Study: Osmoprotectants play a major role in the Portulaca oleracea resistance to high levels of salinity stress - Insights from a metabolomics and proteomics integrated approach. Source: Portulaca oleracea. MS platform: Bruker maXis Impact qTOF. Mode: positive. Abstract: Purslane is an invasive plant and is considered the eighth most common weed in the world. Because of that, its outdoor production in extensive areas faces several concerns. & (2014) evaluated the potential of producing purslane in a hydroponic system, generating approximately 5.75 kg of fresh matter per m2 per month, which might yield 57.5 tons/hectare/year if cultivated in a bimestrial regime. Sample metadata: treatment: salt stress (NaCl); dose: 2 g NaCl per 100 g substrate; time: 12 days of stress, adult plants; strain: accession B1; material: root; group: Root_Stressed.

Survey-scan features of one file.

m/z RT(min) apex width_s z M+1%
465.314 2.58 2.0e3 7 - -
754.530 2.60 2.1e3 9 1 58
717.571 2.60 1.6e3 8 - -
613.387 2.63 1.2e4 8 - -
963.600 2.63 4.7e3 7 1 63
958.645 2.63 3.3e3 7 1 62
397.374 2.63 1.6e3 9 - -
598.416 2.65 8.4e3 8 - -
597.413 2.67 2.1e4 8 - -
385.375 2.67 1.9e3 7 - -
614.390 2.68 6.0e3 8 1 44
592.457 2.69 8.9e3 7 1 45
665.400 2.69 1.5e3 6 - -
395.368 2.70 2.2e4 7 1 36
601.387 2.70 1.5e4 9 1 35
1171.834 2.70 1.8e3 5 1 77
585.413 2.71 2.2e4 8 1 41
429.373 2.71 3.7e3 9 - -
1159.837 2.71 3.6e3 6 1 60
1147.836 2.71 2.0e3 6 - -
285.279 2.71 1.6e3 7 - -
383.368 2.72 2.7e4 7 1 30
580.458 2.72 8.6e3 7 1 42
738.507 2.72 4.2e3 7 1 54
692.513 2.72 3.3e3 8 - -
575.503 2.72 7.1e3 8 - -
551.504 2.73 2.4e3 7 - -
690.506 2.74 2.7e4 8 1 46
695.462 2.74 7.0e3 8 1 45
427.357 2.74 3.3e3 10 - -
783.563 2.74 1.8e3 9 - -
673.480 2.75 5.0e3 8 1 44
576.507 2.75 3.2e3 8 - -
430.377 2.75 1.8e3 6 - -
717.444 2.76 3.6e3 8 1 53
802.535 2.76 3.0e3 8 - -
780.553 2.77 4.6e4 8 1 48
595.396 2.77 2.0e3 5 1 44
723.517 2.77 1.7e3 8 1 49
583.397 2.77 2.1e3 7 1 41
437.361 2.77 1.9e3 5 - -
366.373 2.77 1.5e3 7 - -
1194.817 2.78 3.2e3 7 1 107
465.313 2.78 1.8e3 6 1 42
803.539 2.78 1.7e3 11 - -
449.341 2.78 1.5e3 7 - -
599.370 2.80 1.6e3 5 - -
311.294 2.81 2.8e3 6 - -
399.420 2.82 2.1e3 7 - -
611.428 2.82 2.0e3 7 1 53
742.537 2.83 1.6e3 12 - -
716.522 2.84 6.2e3 9 1 45
743.540 2.84 1.5e3 7 - -
815.507 2.85 6.2e3 7 1 55
704.521 2.86 1.6e3 10 - -
799.533 2.87 1.3e4 7 1 69
794.577 2.87 7.6e3 7 1 52
730.538 2.87 1.7e3 10 - -
409.383 2.88 4.1e3 8 1 41
577.446 2.88 1.7e3 9 - -
618.406 2.88 1.6e3 9 - -
465.349 2.90 4.1e3 8 1 42
449.375 2.91 4.0e3 8 1 42
558.524 2.91 2.5e3 8 1 47
615.402 2.92 2.7e4 9 1 45
1175.867 2.93 8.1e3 7 1 88
1170.911 2.93 1.7e3 5 1 65
1191.842 2.93 1.7e3 7 1 77
955.573 2.93 1.6e3 8 - -
599.429 2.94 5.3e4 9 1 36
594.473 2.94 2.0e4 8 1 43
934.645 2.94 8.5e3 8 1 48
667.416 2.94 2.7e3 8 - -
735.403 2.94 1.8e3 8 - -
397.384 2.95 5.8e4 8 1 35
939.601 2.95 1.1e4 7 1 56
413.342 2.96 3.7e3 7 - -
592.457 2.97 2.5e3 7 1 40
425.342 2.98 8.4e3 8 1 42
437.339 2.99 1.7e3 7 - -
429.373 3.01 1.9e4 7 1 32
415.357 3.01 9.0e3 7 1 36
613.388 3.02 2.6e3 6 1 48
453.315 3.02 1.5e3 6 - -
469.365 3.02 7.1e3 7 1 33
597.413 3.02 3.8e3 6 1 38
485.339 3.02 3.6e3 8 1 44
714.506 3.04 5.2e3 8 1 52
407.348 3.04 1.6e3 9 - -
449.341 3.05 3.9e3 7 1 38
965.617 3.05 1.8e3 18 1 72
427.358 3.06 2.2e4 8 1 33
465.314 3.07 3.5e3 7 - -
762.505 3.10 1.7e3 9 1 53
740.522 3.12 9.5e3 8 1 54
756.554 3.12 4.9e4 9 1 51
778.536 3.12 3.3e3 10 1 55
745.557 3.14 2.4e3 10 - -
782.569 3.16 9.9e4 9 1 44
804.551 3.16 5.2e3 11 1 65
940.525 3.16 1.8e3 11 1 59
693.525 3.16 1.6e3 10 - -
872.539 3.17 1.5e3 8 - -
692.522 3.18 3.4e3 10 - -
744.553 3.19 4.2e3 10 - -
785.579 3.19 3.5e3 9 - -
451.355 3.22 2.0e3 10 - -
796.593 3.26 5.8e3 8 1 59
801.548 3.28 1.0e4 8 1 48
429.373 3.28 7.5e3 8 1 37
817.522 3.28 4.8e3 8 1 63
461.364 3.28 1.8e3 9 - -
443.409 3.28 1.5e3 8 - -
465.391 3.30 2.2e3 7 1 37
915.602 3.32 2.4e3 9 - -
733.556 3.37 1.5e3 12 - -
327.008 3.37 1.5e3 102 - -
723.494 3.38 1.5e3 11 - -
732.554 3.41 2.3e3 13 - -
425.435 3.41 1.5e3 8 - -
718.535 3.42 4.3e3 15 1 46
550.628 3.42 1.7e3 9 - -
941.616 3.44 1.6e3 9 - -
443.410 3.48 1.6e3 9 - -
760.486 3.49 1.8e3 11 1 68
716.522 3.51 1.9e4 9 1 45
738.504 3.51 3.0e3 8 1 62
770.569 3.51 2.4e3 10 - -
465.394 3.51 3.0e3 8 - -
481.366 3.51 1.5e3 9 - -
796.525 3.55 2.7e3 11 - -
651.438 3.55 1.8e3 8 1 51
917.529 3.56 1.7e3 9 - -
635.462 3.56 1.5e3 9 - -
758.570 3.56 1.8e5 10 - -
427.451 3.56 6.9e3 8 1 37
848.538 3.56 2.8e3 12 - -
449.433 3.57 2.7e3 7 1 42
780.552 3.58 1.1e4 11 1 50
759.573 3.59 7.8e4 11 1 26
916.525 3.59 3.5e3 9 - -
778.553 3.62 1.6e3 9 - -
793.522 3.63 1.6e3 9 - -
742.538 3.64 2.4e3 9 - -
967.631 3.66 3.5e3 9 1 66
962.677 3.67 2.5e3 10 1 57
784.585 3.70 2.7e4 13 1 51
777.548 3.70 3.4e3 9 - -
772.592 3.71 1.7e3 8 - -
806.567 3.72 1.8e3 15 1 52
471.794 3.81 1.8e3 3 - -
803.563 3.84 1.8e3 10 - -
907.521 3.87 2.0e3 8 1 85
469.334 3.91 3.8e3 17 - -
452.363 3.91 2.6e3 9 - -
470.336 3.93 1.8e3 11 - -
445.368 3.95 2.0e3 12 - -
468.337 3.99 5.0e3 10 - -
453.368 3.99 1.7e3 9 1 40
431.387 4.01 1.2e4 9 1 31
429.373 4.01 1.2e4 9 - -
430.379 4.01 1.2e4 9 - -
772.584 4.01 4.7e3 12 1 64
734.569 4.03 4.7e3 12 1 50
633.527 4.07 1.7e3 9 - -
816.655 4.08 4.2e3 10 1 59
838.637 4.10 5.5e3 10 1 74
653.454 4.11 4.8e3 9 1 54
632.524 4.11 3.4e3 9 - -
718.537 4.11 2.1e3 10 1 59
637.480 4.11 3.4e3 9 1 50
854.612 4.11 2.0e3 8 - -
475.378 4.11 1.7e3 11 - -
511.376 4.17 4.6e3 10 1 47
594.451 4.17 2.0e3 8 - -
489.395 4.18 9.0e3 10 1 44
760.584 4.20 2.7e4 12 1 54
465.467 4.21 1.5e3 17 - -
362.926 4.22 1.7e3 55 - -
537.485 4.23 1.6e3 12 - -
523.449 4.35 1.6e3 3 - -
297.878 4.36 1.5e3 9 - -
453.467 4.36 3.6e3 11 1 43
507.475 4.36 2.7e3 12 - -
744.553 4.37 2.8e3 10 1 50
808.582 4.44 2.0e3 14 - -
786.600 4.46 2.4e4 14 1 55
809.582 4.46 1.7e3 19 - -
788.606 4.49 4.0e3 14 1 28
493.428 4.49 2.2e3 10 1 49
477.464 4.52 2.8e3 10 - -
455.482 4.54 7.8e3 10 1 42
852.653 4.54 1.6e3 10 - -
663.454 4.57 3.4e4 10 1 52
701.409 4.57 1.1e4 9 1 49
685.435 4.58 7.9e3 9 1 46
680.480 4.59 1.5e4 9 1 58
614.484 4.59 2.2e3 11 1 33
537.535 4.65 1.6e3 10 1 56
629.454 4.67 6.9e3 10 1 42
613.480 4.67 5.0e3 10 - -
608.525 4.67 4.5e3 9 1 44
634.540 4.73 6.9e3 9 1 41
655.470 4.74 9.3e3 10 1 46
639.495 4.74 6.9e3 9 1 53
284.957 4.74 2.5e3 18 - -
409.347 4.86 2.9e3 10 - -
800.615 4.96 2.0e3 15 1 58
920.557 4.97 6.1e3 12 - -
765.610 4.98 9.0e3 12 1 18
852.570 4.99 4.6e3 12 1 55
800.557 4.99 4.2e3 11 1 47
762.602 5.00 3.6e5 13 1 42
784.582 5.00 1.8e4 14 1 50
921.561 5.01 2.8e3 13 - -
395.367 5.04 2.9e3 9 - -
868.675 5.05 2.6e3 11 - -
383.368 5.05 8.1e3 11 1 37
434.348 5.06 2.1e3 11 - -
844.687 5.07 1.3e4 10 1 62
934.656 5.08 1.5e3 12 - -
866.669 5.09 1.2e4 12 1 63
882.643 5.10 3.3e3 12 1 65
421.345 5.10 2.6e3 11 1 44
399.363 5.11 1.6e4 10 1 32
437.318 5.13 2.0e3 10 - -
411.363 5.15 3.4e4 11 1 33
449.319 5.15 4.6e3 10 1 33
433.344 5.15 5.5e3 11 - -
788.615 5.16 4.6e3 15 - -
789.619 5.20 2.4e3 14 - -
542.369 5.24 1.7e3 10 - -
503.410 5.25 2.4e4 10 1 35
525.391 5.25 7.8e3 10 1 36
427.394 5.25 6.3e3 11 1 44
541.365 5.26 4.0e3 11 - -
409.383 5.26 3.6e3 10 1 41
997.783 5.26 1.8e3 10 - -
473.399 5.28 2.4e4 10 1 33
511.355 5.28 5.4e3 11 1 40
967.770 5.28 1.5e3 6 1 56
495.381 5.29 1.4e4 11 1 29
517.425 5.29 6.4e3 11 - -
539.407 5.30 2.4e3 14 - -
633.472 5.31 2.9e3 11 - -
518.428 5.31 2.4e3 12 - -
631.469 5.34 1.6e4 11 1 53
615.496 5.35 2.0e4 11 1 38
610.540 5.36 1.6e4 11 1 43
313.274 5.36 4.5e3 10 1 26
575.503 5.36 2.7e3 10 1 46
337.274 5.37 2.9e3 11 - -
293.174 5.47 1.8e3 62 - -
397.383 5.50 1.4e4 11 1 35
570.385 5.50 3.3e3 13 - -
437.375 5.50 1.9e3 6 - -
636.556 5.51 2.8e3 11 1 60
700.644 5.52 1.9e3 11 - -
569.382 5.54 6.7e3 209 - -
641.510 5.54 2.8e3 10 1 57
657.485 5.55 2.4e3 10 1 60
451.334 5.57 1.9e3 12 - -
413.378 5.60 1.5e4 11 1 34
435.360 5.61 3.3e3 11 - -
858.702 5.62 2.0e3 13 - -
880.684 5.66 2.9e3 11 1 56
759.220 5.72 1.5e3 46 - -
471.794 5.75 1.7e3 3 - -
339.345 5.75 1.5e3 77 - -
457.261 5.80 1.7e3 30 - -
892.534 5.82 3.1e3 10 - -
471.796 5.83 2.1e3 2 - -
565.567 5.84 2.0e3 11 - -
893.539 5.88 4.9e3 9 1 46
601.474 6.02 2.0e3 11 - -
313.274 6.04 1.5e3 13 - -
607.470 6.04 2.4e3 12 - -
591.496 6.04 2.1e3 12 - -
483.440 6.07 1.6e3 10 - -
586.359 6.08 3.4e3 159 - -
545.507 6.12 1.6e3 12 - -
633.485 6.14 2.5e3 12 - -
790.632 6.19 3.0e3 17 1 54
704.617 6.19 2.0e3 12 - -
682.634 6.19 1.9e3 12 1 64
429.409 6.21 1.7e3 12 - -
634.488 6.23 1.6e3 10 - -
617.511 6.24 2.1e3 12 1 45
587.358 6.24 1.5e3 66 - -
612.556 6.26 1.7e3 12 - -
894.700 6.29 4.8e3 13 1 63
873.722 6.30 2.3e3 12 - -
872.718 6.33 3.9e3 12 - -
585.355 6.34 7.0e3 792 - -
297.879 6.49 1.6e3 5 - -
424.896 6.54 1.6e3 65 - -
471.796 6.56 1.6e3 20 - -
567.438 6.63 3.7e3 14 1 48
553.423 6.63 2.9e3 12 - -
531.441 6.64 6.3e3 13 1 47
545.457 6.64 7.2e3 13 1 44
583.412 6.64 1.8e3 14 1 44
501.430 6.65 8.2e3 11 1 35
638.572 6.65 2.6e3 11 1 47
643.526 6.65 2.1e3 13 1 58
523.412 6.66 4.0e3 12 1 44
539.386 6.66 2.0e3 13 - -
659.501 6.68 2.8e3 13 1 60
706.632 6.74 2.1e3 13 - -
684.650 6.80 2.0e3 12 1 58
722.605 6.81 1.6e3 7 - -
485.303 7.02 3.4e3 96 - -
457.261 7.13 2.0e3 13 - -
593.600 7.19 1.7e3 13 - -
453.786 7.62 1.5e3 10 - -
1221.988 7.86 4.3e3 2 - -
471.795 7.86 3.2e3 2 - -
1521.971 7.86 3.1e3 3 - -
307.190 7.86 2.9e3 460 - -
489.807 7.86 1.9e3 4 - -
297.878 7.86 1.8e3 4 - -
531.852 7.86 1.6e3 4 - -
923.012 7.86 1.6e3 18 - -
491.838 7.97 1.5e3 61 - -
611.442 8.18 1.7e3 14 - -
595.469 8.21 3.6e3 15 1 52
574.491 8.22 3.2e3 14 - -
573.487 8.24 7.6e3 14 - -
530.465 8.25 1.9e3 14 - -
560.475 8.28 2.0e3 15 - -
581.454 8.28 2.1e3 15 1 54
559.472 8.30 4.7e3 14 - -
551.443 8.30 1.9e3 16 1 46
529.462 8.31 3.5e3 14 - -
471.796 8.43 3.5e3 2 - -
489.806 8.43 2.7e3 3 - -
453.784 8.43 2.3e3 4 - -
471.795 8.68 2.2e3 2 - -
453.785 8.68 2.1e3 3 - -
288.921 9.27 3.8e3 625 - -
670.612 9.46 1.8e3 13 1 62
489.805 9.53 2.3e3 1 - -
471.795 9.53 2.3e3 2 - -
453.784 9.53 1.9e3 2 - -
531.853 9.53 1.5e3 2 - -
425.436 9.57 2.1e3 5 1 31
365.414 9.58 2.2e3 12 - -
442.462 9.59 2.4e3 15 1 38
447.417 9.62 2.5e3 16 1 44
856.702 9.80 1.5e3 16 1 67
836.605 9.82 1.6e3 14 - -
451.487 9.88 2.3e3 23 - -
861.658 9.91 3.0e3 15 1 72
814.670 9.92 1.8e3 11 1 57
835.599 9.94 1.6e3 15 - -
877.632 9.96 2.3e3 16 1 74
601.519 10.03 4.9e3 16 1 48
623.501 10.04 2.8e3 17 1 58
595.506 10.04 1.9e3 15 - -
339.345 10.12 1.7e3 6 - -
611.480 10.13 2.0e3 14 - -
590.551 10.17 2.8e3 16 - -
587.503 10.17 2.5e3 14 - -
818.686 10.30 1.5e3 13 - -
835.641 10.31 1.6e3 14 - -
851.614 10.32 1.5e3 13 - -
839.614 10.36 2.1e3 14 - -
823.642 10.38 2.4e3 16 - -
471.794 10.45 3.7e3 2 - -
453.785 10.45 1.5e3 13 - -
471.793 10.91 2.3e3 2 - -
489.806 10.91 1.9e3 2 - -
692.634 10.91 1.5e3 64 - -
832.702 10.93 3.3e3 17 - -
837.657 10.95 5.3e3 16 1 71
853.631 10.96 4.8e3 15 1 73
713.563 10.96 2.6e3 56 - -
833.705 10.98 2.2e3 16 - -
327.007 10.99 1.8e3 5 - -
855.632 11.01 1.9e3 17 - -
397.382 11.02 1.8e3 30 - -
453.784 11.18 1.8e3 4 - -
714.566 11.21 1.9e3 44 - -
471.795 11.49 3.1e3 2 - -
489.806 11.49 1.6e3 4 - -
647.515 11.77 3.2e3 16 1 49
409.382 11.79 2.1e3 18 1 44
631.542 11.80 2.1e3 16 - -
470.493 11.84 2.4e3 16 - -
471.794 11.94 2.4e3 3 - -
873.578 12.11 4.7e3 16 - -
626.586 12.12 1.8e3 17 - -
871.572 12.15 2.0e4 18 1 76
874.581 12.15 1.7e3 18 - -
304.895 12.17 1.7e3 15 - -
615.534 12.18 1.7e3 15 - -
471.794 12.36 5.4e3 2 - -
489.806 12.36 4.7e3 2 - -
379.013 12.36 3.8e3 2 - -
531.852 12.36 2.9e3 2 - -
